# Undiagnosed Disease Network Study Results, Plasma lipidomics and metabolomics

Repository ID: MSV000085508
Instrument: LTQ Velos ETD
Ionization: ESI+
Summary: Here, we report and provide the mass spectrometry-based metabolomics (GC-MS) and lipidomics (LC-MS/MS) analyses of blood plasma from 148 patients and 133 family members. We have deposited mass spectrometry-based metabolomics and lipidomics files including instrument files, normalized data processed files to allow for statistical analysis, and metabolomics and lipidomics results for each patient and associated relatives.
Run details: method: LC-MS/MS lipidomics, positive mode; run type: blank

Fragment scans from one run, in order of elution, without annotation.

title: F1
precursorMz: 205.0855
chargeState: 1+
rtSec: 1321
ProductMz;Height
205.0856;100
104.0703;16
163.9676;14
163.1119;10
97.0287;6
120.9114;6
196.8771;6
145.0190;5
154.9864;5
101.8504;5
//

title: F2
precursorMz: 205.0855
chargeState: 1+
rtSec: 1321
ProductMz;Height
148.9244;100
163.8947;23
104.1233;11
105.0899;10
187.1317;10
109.1380;5
177.0998;4
163.1465;3
123.1105;3
//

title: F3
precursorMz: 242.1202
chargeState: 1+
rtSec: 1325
ProductMz;Height
181.9112;100
224.2037;77
225.0651;47
196.1377;19
199.8122;17
184.0109;12
206.0734;12
110.1044;10
223.2716;10
169.0550;9
142.0594;9
185.8748;7
126.0809;7
214.1446;6
182.9205;6
197.1198;5
127.0954;5
171.1057;5
195.2043;4
166.0351;3
205.2174;3
180.1117;3
//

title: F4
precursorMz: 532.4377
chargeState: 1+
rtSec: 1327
ProductMz;Height
515.3306;100
514.3635;41
346.1494;22
345.1243;19
513.4348;10
472.1535;10
292.2090;10
151.0347;9
371.0529;7
274.1622;7
473.2854;6
291.1108;6
490.9544;5
497.2435;5
447.1365;5
474.1802;4
496.1636;4
273.1962;4
111.0368;4
400.3317;4
459.3619;3
123.0296;3
//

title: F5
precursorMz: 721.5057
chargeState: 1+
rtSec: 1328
ProductMz;Height
703.6019;100
661.3422;98
704.5181;76
636.4537;54
702.8080;38
685.4411;36
591.4064;31
663.3090;24
694.4981;23
662.0302;21
605.3762;21
551.6255;18
676.5115;17
646.6704;16
675.6992;16
674.4760;16
647.4789;15
687.4511;15
397.3063;13
633.7050;12
437.3444;11
531.2942;11
//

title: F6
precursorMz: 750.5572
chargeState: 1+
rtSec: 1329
ProductMz;Height
732.6005;100
663.4623;89
733.5382;78
690.5165;49
731.6697;43
665.2894;42
692.6157;39
715.7017;36
687.5837;30
704.9153;24
714.7819;24
689.6460;21
662.4177;18
618.6175;17
691.6751;16
672.6959;15
551.3647;15
686.6472;13
723.5958;13
533.9635;12
669.5924;12
720.5635;12
//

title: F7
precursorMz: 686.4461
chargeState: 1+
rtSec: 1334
ProductMz;Height
668.4945;100
669.3921;83
431.0398;37
667.7794;31
656.3054;28
657.4920;25
429.0733;16
601.1624;12
//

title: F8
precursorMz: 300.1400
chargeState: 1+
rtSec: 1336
ProductMz;Height
283.2514;100
282.2241;65
240.1403;28
143.0572;12
246.2880;11
258.1685;10
137.1375;9
213.1989;8
112.0532;7
272.2233;7
196.1922;6
135.1768;6
265.2535;6
117.9041;6
185.2196;5
242.0336;5
98.0230;5
199.0784;5
223.0009;3
270.1671;3
243.1041;3
256.9612;3
//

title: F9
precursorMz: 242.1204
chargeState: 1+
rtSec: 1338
ProductMz;Height
182.0742;100
224.1287;65
225.1108;32
200.1845;23
169.1403;10
183.0034;10
199.1444;7
196.1934;6
172.0019;6
197.9915;5
168.1105;5
196.9838;5
206.0712;5
184.9185;4
125.1208;4
139.9118;4
99.1205;4
136.9780;4
201.0660;4
123.0148;3
184.1678;3
215.2366;3
//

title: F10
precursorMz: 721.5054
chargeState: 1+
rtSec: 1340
ProductMz;Height
703.5803;100
661.4266;95
704.4868;59
685.3505;42
663.3394;23
702.4866;19
636.2839;19
531.1735;18
675.5131;16
643.5751;14
694.4975;14
662.3999;14
373.1922;14
367.0815;13
433.2658;13
647.4687;13
686.6793;13
463.2067;12
591.3033;11
449.3154;10
633.5092;10
589.3760;10
//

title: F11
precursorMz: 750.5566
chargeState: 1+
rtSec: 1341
ProductMz;Height
732.5303;100
663.3806;62
731.8070;54
733.4373;48
692.4830;39
665.2697;37
715.4684;33
689.7270;32
714.4556;28
687.5100;25
690.5366;25
662.6287;18
614.1898;15
703.8731;14
704.5733;14
601.5557;13
661.7701;12
734.4888;12
607.3749;12
720.3399;12
723.5966;11
635.4976;10
//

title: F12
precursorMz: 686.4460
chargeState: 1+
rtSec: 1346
ProductMz;Height
669.4962;100
668.5465;70
657.5104;22
667.6455;21
431.0941;18
627.6794;18
656.3834;12
//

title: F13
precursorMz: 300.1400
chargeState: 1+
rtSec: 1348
ProductMz;Height
283.1375;100
282.0271;73
272.1774;24
254.1708;14
237.2970;13
280.2722;11
218.2111;9
266.0741;9
241.1389;9
242.2479;8
123.0941;8
159.0566;7
222.2119;7
264.1765;6
191.9174;5
206.9928;4
291.0145;3
135.1223;3
230.9961;3
128.0453;3
99.9770;2
//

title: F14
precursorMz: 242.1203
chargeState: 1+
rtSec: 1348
ProductMz;Height
182.0143;100
224.1489;71
206.0845;32
200.2392;26
225.0880;22
169.2131;18
184.2004;16
182.9965;15
159.1295;10
207.2487;9
214.1581;9
107.0246;7
197.1057;7
138.9652;5
154.9716;5
223.1422;5
179.1834;5
187.1445;4
88.1093;4
215.1354;4
161.2006;4
181.0449;4
//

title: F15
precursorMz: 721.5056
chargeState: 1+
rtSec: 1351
ProductMz;Height
703.5565;100
661.3763;88
663.4004;31
636.0922;26
704.5927;25
702.4979;18
605.3452;16
685.7853;14
674.8984;14
647.0153;13
636.7850;12
659.5544;12
647.6749;12
691.2173;11
491.2562;10
371.1503;9
684.9629;9
591.3406;9
649.0727;9
633.6379;8
665.3275;8
639.4592;8
//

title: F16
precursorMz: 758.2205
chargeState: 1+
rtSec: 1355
ProductMz;Height
281.0511;100
341.0176;72
299.0616;71
149.0448;64
415.0369;61
359.0285;57
221.0844;51
355.0699;48
225.0429;29
429.0884;19
147.0656;17
239.0951;15
344.9763;15
285.0097;12
326.9657;12
207.0323;9
475.0033;8
167.0554;7
266.9990;6
400.9848;5
503.1084;5
223.0637;4
//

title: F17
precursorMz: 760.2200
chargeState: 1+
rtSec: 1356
ProductMz;Height
281.0511;100
149.0449;94
299.0617;70
221.0844;65
341.0176;58
417.0348;55
359.0285;45
343.0154;45
283.0485;45
282.0515;39
355.0699;39
225.0430;38
415.0368;38
361.0262;35
342.0180;34
301.0592;32
357.0677;31
300.0620;28
416.0369;25
147.0656;24
360.0294;22
356.0706;21
//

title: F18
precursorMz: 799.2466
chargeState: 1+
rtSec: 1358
ProductMz;Height
781.5785;100
547.2323;74
739.6130;52
780.5889;50
765.5561;23
563.2548;22
738.6707;15
782.4727;13
740.6584;13
763.5071;12
749.6819;11
295.1224;10
770.6893;9
699.7328;8
711.6255;8
736.5992;8
741.5639;8
766.5873;8
714.1844;7
684.5342;7
631.7069;6
627.5208;6
//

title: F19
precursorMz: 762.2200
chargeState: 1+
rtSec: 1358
ProductMz;Height
149.0449;100
283.0482;91
281.0509;74
301.0591;63
343.0154;60
417.0344;56
299.0613;53
361.0263;53
282.0516;47
221.0844;46
223.0805;40
225.0426;40
341.0181;36
300.0621;35
342.0172;35
419.0321;34
151.0414;33
357.0677;30
147.0655;30
360.0284;28
418.0363;27
344.0138;27
//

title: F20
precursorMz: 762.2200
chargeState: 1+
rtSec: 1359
ProductMz;Height
507.0893;100
283.0591;90
505.0976;79
281.0630;68
282.0559;56
431.2531;52
506.1528;48
433.0493;29
301.1357;26
283.9998;26
432.0965;25
430.1694;23
343.0365;18
504.1919;16
285.1237;16
357.0001;13
503.0505;13
743.6588;12
300.0990;11
267.1277;11
298.9695;11
341.1091;10
//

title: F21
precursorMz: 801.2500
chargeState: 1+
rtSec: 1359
ProductMz;Height
311.0622;100
312.0623;66
310.7527;50
194.8459;49
132.9796;48
199.8905;45
519.9899;45
95.0159;45
607.8328;44
118.8659;44
231.8861;43
108.8563;42
//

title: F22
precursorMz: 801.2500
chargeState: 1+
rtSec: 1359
ProductMz;Height
783.7828;100
548.3683;49
782.6567;47
740.7578;39
741.6965;37
765.3749;21
713.7595;18
743.1280;17
549.3599;17
766.6148;16
564.3132;15
687.6531;14
296.0005;13
755.5112;11
297.1747;9
739.6840;8
784.6983;7
727.6514;7
702.6093;7
688.6489;7
697.5986;6
732.0990;6
//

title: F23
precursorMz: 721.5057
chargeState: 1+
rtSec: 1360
ProductMz;Height
371.1623;100
605.3830;56
537.0969;52
123.0411;49
549.3129;43
596.5322;43
540.8763;39
240.9818;38
349.3719;38
350.0620;38
394.1511;37
328.2056;35
171.8559;35
//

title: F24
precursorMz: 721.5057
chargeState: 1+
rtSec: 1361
ProductMz;Height
703.5849;100
661.3952;79
704.5593;47
636.4189;31
702.7203;28
694.6365;25
685.4153;25
663.4736;22
645.3979;14
577.3159;13
686.6257;12
687.4534;12
591.3088;12
647.3660;11
665.0289;10
635.7441;10
632.7128;10
481.3823;9
633.4686;9
575.4062;9
469.2186;9
658.7939;9
//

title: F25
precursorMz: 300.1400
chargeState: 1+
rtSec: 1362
ProductMz;Height
283.1834;100
282.2949;42
208.2212;24
264.2768;19
265.0217;11
267.9630;10
115.1344;7
239.8857;5
254.1507;4
141.9239;4
209.0925;3
270.1149;2
236.1795;2
83.0689;2
185.9712;2
//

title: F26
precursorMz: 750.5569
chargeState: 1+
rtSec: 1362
ProductMz;Height
551.3239;100
669.4825;88
102.1277;82
540.0421;79
131.8846;74
209.9063;70
304.1231;66
686.6396;64
390.7685;63
115.9459;61
256.2357;60
//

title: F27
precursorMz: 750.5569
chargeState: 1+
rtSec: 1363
ProductMz;Height
732.6125;100
663.4665;42
715.5377;36
689.5999;34
731.5829;33
690.4747;30
733.6311;30
665.0415;23
687.4290;21
714.4858;21
692.5139;19
723.6380;12
662.7480;12
617.5313;12
494.1617;11
709.3531;11
676.4108;10
686.4884;9
722.9993;9
620.3726;9
582.2628;9
354.9548;8
//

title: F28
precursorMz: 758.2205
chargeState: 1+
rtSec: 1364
ProductMz;Height
281.0511;100
299.0616;74
341.0174;71
149.0447;59
415.0367;58
359.0284;50
355.0698;50
221.0842;50
225.0427;27
429.0881;18
344.9761;17
147.0655;17
239.0951;15
285.0096;12
326.9658;11
207.0320;8
167.0553;8
475.0020;7
266.9989;6
400.9847;5
503.1068;4
324.9865;3
//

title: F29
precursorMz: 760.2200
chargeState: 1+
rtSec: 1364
ProductMz;Height
281.0509;100
149.0447;82
299.0619;65
221.0844;47
341.0179;43
343.0157;42
359.0293;41
283.0487;38
417.0356;38
301.0584;34
282.0508;34
415.0363;33
355.0707;32
357.0670;32
361.0257;29
225.0424;29
342.0185;26
360.0301;22
147.0653;20
300.0606;17
416.0397;15
239.0956;14
//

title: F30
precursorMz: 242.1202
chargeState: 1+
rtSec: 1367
ProductMz;Height
182.0103;100
225.2074;24
200.0500;18
183.0286;15
169.2141;14
184.1956;13
201.1929;9
101.0504;9
207.0408;9
214.0101;7
106.0346;5
114.1343;5
98.1152;5
178.1321;4
173.1002;4
195.1861;3
199.0752;3
164.1183;2
//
